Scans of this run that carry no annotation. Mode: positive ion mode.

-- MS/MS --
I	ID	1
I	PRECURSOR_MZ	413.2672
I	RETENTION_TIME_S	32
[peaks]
88.1125,30 105.0690,1 315.1060,2
338.1822,1 353.0509,1 376.2491,2
377.2467,1 378.1992,1 378.2195,2
396.2296,9 413.2671,100

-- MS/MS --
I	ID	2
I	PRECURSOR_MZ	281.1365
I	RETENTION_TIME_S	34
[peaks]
91.0519,3 105.0671,2 114.8928,3
119.0463,7 121.0283,6 122.0341,5
123.0360,3 123.0790,8 135.0782,7
136.9793,3 137.0553,5 138.9738,4
149.0222,56 150.0259,95 151.0291,100
161.0934,3 163.1105,10 206.0888,6
207.0917,23 221.1441,5 223.1405,5
225.1089,3 235.2056,4 245.1967,3
246.0981,4 263.1574,13 263.2007,3
264.1869,3

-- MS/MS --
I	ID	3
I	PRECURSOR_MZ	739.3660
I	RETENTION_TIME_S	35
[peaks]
364.1201,3 414.2152,100 425.1350,19
739.3711,21

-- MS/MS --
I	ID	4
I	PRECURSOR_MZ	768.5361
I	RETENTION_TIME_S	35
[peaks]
376.2586,100 393.2857,91 751.5134,23
768.5394,28

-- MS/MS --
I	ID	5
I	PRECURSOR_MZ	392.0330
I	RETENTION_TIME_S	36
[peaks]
149.0238,33 150.0222,10 195.1210,3
256.2567,5 293.1814,4 318.3173,16
374.2394,2 374.2613,2 375.2026,9
375.2361,25 376.2609,100

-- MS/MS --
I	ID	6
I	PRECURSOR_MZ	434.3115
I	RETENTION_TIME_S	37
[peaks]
59.0631,12 119.0848,5 120.0890,3
121.0923,1 135.0796,2 136.0835,2
282.1373,1 283.1413,1 374.2434,1
376.2610,2 417.2166,22 434.3122,100

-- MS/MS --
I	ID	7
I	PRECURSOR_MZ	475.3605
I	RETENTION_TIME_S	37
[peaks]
59.0625,7 60.0636,1 88.1136,5
100.1126,5 119.0866,2 209.1278,1
293.1848,2 302.1869,2 376.2597,59
415.2224,2 416.2175,4 475.3647,100

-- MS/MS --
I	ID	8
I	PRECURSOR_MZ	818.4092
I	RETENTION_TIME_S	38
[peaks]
119.0845,9 135.0769,3 281.1397,5
387.1797,27 404.2067,16 415.2116,100
432.2358,68 633.5881,3 818.4126,55

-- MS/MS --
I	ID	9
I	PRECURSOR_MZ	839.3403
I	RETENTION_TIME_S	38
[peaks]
425.1364,29 453.1678,100 463.3646,16
464.3675,18 839.3408,25

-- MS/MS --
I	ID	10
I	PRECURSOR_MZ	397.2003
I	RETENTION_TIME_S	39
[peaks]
105.0699,2 119.0846,18 199.1118,7
304.1957,3 306.1979,9 315.0863,3
361.2677,2 379.2622,24 380.2689,100
397.1970,64

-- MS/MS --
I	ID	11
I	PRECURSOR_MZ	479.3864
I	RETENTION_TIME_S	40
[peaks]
60.0811,1 88.1093,1 102.1273,12
103.1305,6 104.1057,1 104.1318,2
376.2573,3 376.2680,2 377.2563,1
479.3854,100

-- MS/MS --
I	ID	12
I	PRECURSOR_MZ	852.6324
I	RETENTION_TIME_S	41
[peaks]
102.1278,4 437.1911,44 438.1956,42
477.3792,100 852.6368,18

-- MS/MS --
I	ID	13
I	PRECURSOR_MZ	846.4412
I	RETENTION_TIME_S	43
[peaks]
119.0853,9 135.0805,2 281.1374,5
415.2116,100 432.2375,58 460.4123,5
661.6108,6 846.4450,41

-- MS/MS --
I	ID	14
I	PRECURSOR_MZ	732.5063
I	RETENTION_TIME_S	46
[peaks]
318.2351,3 318.3001,100 357.3154,3
415.2078,3 437.2016,2 453.1665,22
454.1694,41 715.5172,2

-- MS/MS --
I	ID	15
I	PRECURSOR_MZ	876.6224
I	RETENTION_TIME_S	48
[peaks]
437.1902,6 453.1791,2 460.4140,56
461.2667,3 461.4155,78 462.4142,54
577.5009,5 600.5406,2 603.5225,2
690.6224,3 690.6541,5 691.6331,11
691.6601,8 876.6249,100

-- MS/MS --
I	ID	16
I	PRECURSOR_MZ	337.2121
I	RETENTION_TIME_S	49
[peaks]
59.0617,100 127.0348,3 159.1112,3
216.9444,2 277.1858,3 279.0908,8
319.1207,3 319.2214,3 319.2480,5
319.2657,5

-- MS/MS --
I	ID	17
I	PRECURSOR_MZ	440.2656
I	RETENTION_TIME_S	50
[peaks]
58.0668,9 59.0617,6 71.0872,8
85.0297,6 99.0115,4 113.1307,9
117.0182,4 120.0903,4 140.1418,14
180.9779,40 198.9891,45 209.1459,9
300.2764,67 300.7772,100 301.2857,20
311.1102,14 311.1330,5 321.2764,22
341.2476,6 347.2932,5 348.3027,6
369.3124,3 423.2238,5 423.2317,10
423.2493,7 423.2597,7 423.2702,4
440.2625,32

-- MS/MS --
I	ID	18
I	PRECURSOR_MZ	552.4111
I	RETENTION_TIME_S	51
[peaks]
83.0857,1 89.0604,1 121.1001,1
133.0852,4 135.1160,4 135.1284,1
137.1380,1 151.0983,2 177.1060,2
191.1818,5 195.1218,9 212.2472,1
230.2477,6 239.1470,12 274.2753,19
279.1644,2 283.1762,10 300.2725,1
327.1992,7 341.2554,1 454.1781,3
490.7796,1 535.2153,3 535.2848,2
535.3492,2 535.3867,1 552.4124,100

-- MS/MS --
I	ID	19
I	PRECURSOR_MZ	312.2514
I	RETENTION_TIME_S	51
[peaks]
55.0566,15 69.0710,9 95.0864,9
133.0736,11 134.0677,11 144.0617,25
147.1227,6 149.0225,14 162.0636,8
162.0984,8 175.1135,8 189.0900,13
226.1096,7 252.1988,11 254.0957,15
259.2060,10 267.1905,10 268.2320,22
277.2125,34 277.2527,10 283.1367,37
284.1729,12 294.2169,18 294.2701,52
295.1858,25 295.2262,45 295.2479,8
312.2512,100

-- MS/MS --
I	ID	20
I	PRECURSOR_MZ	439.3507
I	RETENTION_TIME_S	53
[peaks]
58.0673,5 119.0875,3 140.1417,9
261.1152,2 263.7326,5 299.3332,3
300.2784,100 300.7792,3 321.2840,5
347.2973,5 348.2867,6 357.1465,4
439.3493,11

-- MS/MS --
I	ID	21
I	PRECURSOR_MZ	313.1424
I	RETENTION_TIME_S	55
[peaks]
59.0611,2 65.0383,4 67.0533,2
91.0550,84 128.0962,3 149.0222,100
149.0607,11 205.0859,33 212.1242,2
239.0709,11 253.1626,2 255.1941,4
278.2478,3 281.2010,6 295.2840,4
296.1906,3 313.1456,59

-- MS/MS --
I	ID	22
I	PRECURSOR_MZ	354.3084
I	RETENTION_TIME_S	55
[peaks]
59.0625,27 59.9944,2 88.1116,7
102.0923,4 103.0794,1 116.0499,1
133.0987,5 161.0943,1 161.1382,5
172.9780,3 175.1353,7 206.9673,3
221.1205,4 294.9227,5 296.1614,3
301.2500,7 319.2804,4 336.2451,6
337.1814,15 337.2375,8 354.3067,100

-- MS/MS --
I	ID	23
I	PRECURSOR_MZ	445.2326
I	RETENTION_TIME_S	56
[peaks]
59.0629,17 202.9623,4 220.9600,1
220.9731,1 220.9887,1 230.2424,1
333.0962,4 347.1349,2 385.2325,2
387.1283,1 445.2334,100

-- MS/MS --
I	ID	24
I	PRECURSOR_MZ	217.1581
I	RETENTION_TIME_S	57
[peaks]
55.0557,1 57.0722,1 67.0607,1
69.0728,7 77.0384,1 79.0604,1
91.0547,2 93.0724,2 95.0867,15
98.9738,2 103.0559,1 105.0726,2
107.0499,18 121.0656,2 131.0502,1
132.9865,1 133.0652,6 135.0816,20
146.0769,2 147.0802,9 149.0984,4
157.0863,1 158.0092,3 158.0261,1
161.0974,3 175.1154,5 189.1360,1
217.1586,100

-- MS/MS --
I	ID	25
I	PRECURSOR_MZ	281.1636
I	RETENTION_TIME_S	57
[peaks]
69.0726,2 107.0892,3 121.0291,4
122.0343,6 123.0295,4 123.1142,3
147.1132,2 149.0229,53 150.0257,68
151.0274,100 169.1174,2 205.0856,7
206.0874,5 207.0911,15 207.1411,4
246.2345,4 263.1972,3 264.2396,3
281.1628,28

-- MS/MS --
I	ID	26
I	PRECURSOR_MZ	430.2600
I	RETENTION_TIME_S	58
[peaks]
88.0812,1 88.1139,60 115.0765,10
121.0963,2 133.0992,3 216.1073,3
268.2612,2 269.1481,5 333.2992,7
342.1696,4 345.1302,3 363.2516,1
372.3336,2 413.2343,26 413.3175,6
430.2588,100

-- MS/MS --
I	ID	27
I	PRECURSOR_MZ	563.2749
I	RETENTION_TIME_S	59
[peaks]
59.0610,10 285.1745,5 462.1965,2
563.2748,100

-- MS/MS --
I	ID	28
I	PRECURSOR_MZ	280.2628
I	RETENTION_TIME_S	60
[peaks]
121.0286,5 122.0321,3 149.0231,99
150.0263,100 205.0845,6 206.0891,19
280.2662,4

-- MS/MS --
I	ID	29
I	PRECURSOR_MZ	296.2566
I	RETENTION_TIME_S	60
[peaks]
121.0295,3 149.0230,100 205.0845,18
279.1585,20 279.2304,2 296.2574,37

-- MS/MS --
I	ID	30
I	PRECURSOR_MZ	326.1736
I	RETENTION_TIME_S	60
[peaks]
85.0316,4 107.0495,4 133.1018,6
145.0612,7 158.0733,5 165.0645,4
172.0872,14 173.0958,34 175.1104,6
179.1491,6 189.1270,6 201.1284,100
209.1205,4 221.1153,6 253.1481,6
277.1738,9 277.1898,14 280.1300,12
280.1472,8 285.1670,10 291.2007,4
291.2357,7 308.2623,4 308.3124,11
309.1809,6 309.2086,34 309.2405,11
326.1777,70

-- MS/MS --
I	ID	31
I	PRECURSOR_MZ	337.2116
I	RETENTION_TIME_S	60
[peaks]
59.0626,94 187.0712,3 215.1178,2
250.2139,3 277.1552,2 279.0924,6
319.2101,7 319.2677,7 337.2148,100

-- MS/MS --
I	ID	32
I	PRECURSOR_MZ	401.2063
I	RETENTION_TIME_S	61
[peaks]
59.0626,40 88.1130,59 89.1163,27
151.1180,4 160.8996,5 187.1127,1
236.8527,1 319.1143,9 319.2328,3
341.0949,13 384.2915,6 401.2030,100

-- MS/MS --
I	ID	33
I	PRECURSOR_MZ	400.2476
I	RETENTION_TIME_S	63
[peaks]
88.0761,5 88.1125,100 102.1278,2
199.0746,6 200.0737,5 233.1204,3
299.1655,3 299.2260,2 300.1520,2
300.1747,5 313.2984,3 318.1183,9
351.2519,2 365.3094,4

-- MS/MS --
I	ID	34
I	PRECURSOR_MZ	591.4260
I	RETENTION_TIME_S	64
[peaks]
59.0626,1 88.1128,3 201.1223,4
201.1352,1 296.2608,1 304.2002,10
374.2361,1 504.3112,3 504.3360,2
532.2435,1 533.3560,1 591.4265,100

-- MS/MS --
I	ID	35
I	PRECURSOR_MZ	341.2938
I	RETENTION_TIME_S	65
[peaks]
121.0986,1 149.0547,1 152.0612,1
165.0735,1 184.1105,6 185.1183,1
198.1282,1 204.1729,1 212.1417,7
229.0383,1 236.9575,1 238.1607,2
268.2045,17 284.2407,1 296.2579,1
301.1424,2 324.2056,1 324.2604,1
341.2925,100

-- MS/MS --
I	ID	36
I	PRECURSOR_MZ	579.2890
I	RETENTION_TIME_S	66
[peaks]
301.1393,100 579.2904,33

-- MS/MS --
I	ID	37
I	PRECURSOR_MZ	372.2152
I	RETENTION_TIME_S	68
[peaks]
59.0613,51 60.0637,12 60.0818,17
85.0310,43 88.1131,15 121.0941,21
161.1278,12 165.0693,14 183.1660,19
263.2746,12 264.1662,12 269.2650,12
276.2699,12 305.1986,12 312.2166,62
313.2383,13 313.2457,13 313.2538,21
314.3027,29 319.2112,13 319.2982,17
319.3146,13 323.2530,13 337.2256,17
337.2798,57 355.1096,100 355.2009,33
355.2301,9

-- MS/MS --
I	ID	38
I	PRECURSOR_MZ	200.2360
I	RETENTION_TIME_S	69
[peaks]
54.9882,7 57.0731,5 71.9537,5
98.9765,100 140.0026,23 158.9956,11
159.0329,18 200.2361,100

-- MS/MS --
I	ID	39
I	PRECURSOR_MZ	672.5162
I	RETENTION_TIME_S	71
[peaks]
274.2726,100 590.3208,3 599.2484,3
655.3204,16 672.5118,17

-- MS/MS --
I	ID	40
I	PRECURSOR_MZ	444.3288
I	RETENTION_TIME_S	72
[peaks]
59.0614,13 85.0268,6 101.0974,4
121.0669,3 133.0844,13 165.0916,22
185.1217,6 199.0714,10 209.1140,29
215.1074,15 227.1313,7 233.1992,4
277.2071,7 299.1588,40 315.1802,100
399.2466,46 399.2690,12 427.2803,12
427.3039,92 427.3310,19 427.3524,15

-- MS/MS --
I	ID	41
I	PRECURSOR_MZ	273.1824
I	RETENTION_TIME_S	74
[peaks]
59.0645,3 87.0477,4 133.0631,3
133.0981,3 142.0780,7 145.0627,4
151.1049,3 157.0987,9 159.0802,4
175.1140,3 188.0724,3 197.1452,3
212.2354,4 213.0464,3 213.2388,14
215.1509,3 220.2091,4 225.1253,13
225.1321,7 227.1650,3 231.2524,3
238.1893,4 240.1484,9 255.1748,43
255.2557,3 256.2309,12 256.2567,3
273.1848,100

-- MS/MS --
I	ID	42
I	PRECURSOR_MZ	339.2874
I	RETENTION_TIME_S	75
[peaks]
59.0629,42 98.9776,21 121.0295,55
133.0640,14 135.0794,12 137.1296,12
149.0593,100 149.1347,13 158.9955,23
161.0998,11 165.0714,11 189.1241,22
211.1060,12 217.1209,36 219.0183,19
227.1498,10 236.9384,13 241.1638,13
256.9631,78 265.1019,13 267.1359,46
278.9481,16 279.1266,18 283.1379,32
303.2723,10 309.2349,10 321.1862,65
321.2794,78

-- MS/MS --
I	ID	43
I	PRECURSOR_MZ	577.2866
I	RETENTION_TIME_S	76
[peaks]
59.0626,9 201.1268,1 278.2124,3
279.1549,3 280.1580,2 282.1709,2
284.2428,11 298.3311,1 299.3039,2
299.3180,1 351.1718,4 472.1711,3
488.2044,1 497.3927,4 515.1465,3
534.2437,4 577.2948,100

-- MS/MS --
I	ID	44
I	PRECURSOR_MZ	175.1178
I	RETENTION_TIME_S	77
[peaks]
60.0582,7 70.0662,41 71.0512,3
98.9775,1 107.0521,1 112.0826,2
116.0692,14 130.0974,8 140.0709,2
141.0654,1 147.0811,2 157.1089,2
158.0910,11 160.1047,2 175.1171,100

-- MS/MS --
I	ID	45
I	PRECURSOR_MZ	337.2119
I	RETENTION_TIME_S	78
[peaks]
59.0629,99 84.0805,2 135.0788,3
201.0425,2 215.1404,2 279.0863,2
296.2421,8 337.2122,100

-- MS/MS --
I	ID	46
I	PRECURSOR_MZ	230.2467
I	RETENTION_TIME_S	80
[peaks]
58.0696,5 59.0672,2 62.0587,2
131.0776,2 137.0951,7 167.1390,3
177.0878,3 212.2447,1 213.1098,12
213.1844,5 230.2469,100

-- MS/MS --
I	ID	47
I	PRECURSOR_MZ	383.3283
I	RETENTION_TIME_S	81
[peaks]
59.0642,2 81.0693,2 88.1159,1
95.0868,2 109.1028,1 149.0579,2
157.1013,1 163.1550,1 219.1385,1
277.1492,1 279.0039,1 295.1665,2
301.1405,31 322.9836,1 347.2338,2
365.3203,3 383.3323,100

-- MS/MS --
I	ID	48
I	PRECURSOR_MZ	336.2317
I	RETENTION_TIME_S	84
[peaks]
59.0645,2 89.0585,1 95.0921,1
150.0254,2 151.0923,3 172.8997,1
190.9040,3 191.1779,4 204.1318,1
213.0849,1 214.9473,1 216.0974,1
216.9499,2 252.1054,2 256.9659,2
257.9613,2 266.2710,1 276.1847,2
278.1738,2 278.2480,2 280.2481,1
294.1541,2 301.2414,4 319.1750,2
319.2264,4 319.2440,3 319.2835,11
336.2298,100

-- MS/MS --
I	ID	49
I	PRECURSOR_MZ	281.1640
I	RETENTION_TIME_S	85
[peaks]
93.0339,3 121.0278,4 122.0260,2
123.0347,7 135.1133,3 149.0222,68
150.0266,92 151.0276,100 205.0829,6
206.0914,18 207.0932,20 263.2407,4
281.1637,30

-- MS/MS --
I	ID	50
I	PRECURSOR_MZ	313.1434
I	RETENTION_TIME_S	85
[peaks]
59.0689,2 65.0419,3 91.0555,49
121.0287,16 135.0838,2 137.0967,1
149.0231,71 149.0590,47 181.0828,2
191.0737,3 191.1000,2 205.0861,27
239.0737,5 253.2175,1 255.2563,3
257.1259,2 296.1957,2 296.2608,3
296.2693,2 313.1457,100

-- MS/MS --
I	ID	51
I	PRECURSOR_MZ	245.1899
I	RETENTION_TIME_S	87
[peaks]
55.0594,5 59.0626,17 69.0708,3
97.0994,5 98.0681,6 102.9797,6
107.0518,19 119.0876,5 121.0641,15
123.1132,11 132.0539,5 133.0629,9
133.0716,5 135.0739,14 135.0839,20
139.0510,2 146.0722,7 147.0812,32
149.0980,21 161.0955,36 163.1145,13
175.1056,5 175.1167,14 189.1236,6
227.1816,7 228.1363,19 228.2312,9
245.1880,100

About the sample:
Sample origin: Mus musculus
Study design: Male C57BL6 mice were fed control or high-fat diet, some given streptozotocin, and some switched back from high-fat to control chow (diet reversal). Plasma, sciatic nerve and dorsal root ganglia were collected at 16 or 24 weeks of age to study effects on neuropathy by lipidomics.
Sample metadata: time: 16 weeks of age; strain: C57BL/6; material: dorsal root ganglia; treatment: high-fat diet
Study: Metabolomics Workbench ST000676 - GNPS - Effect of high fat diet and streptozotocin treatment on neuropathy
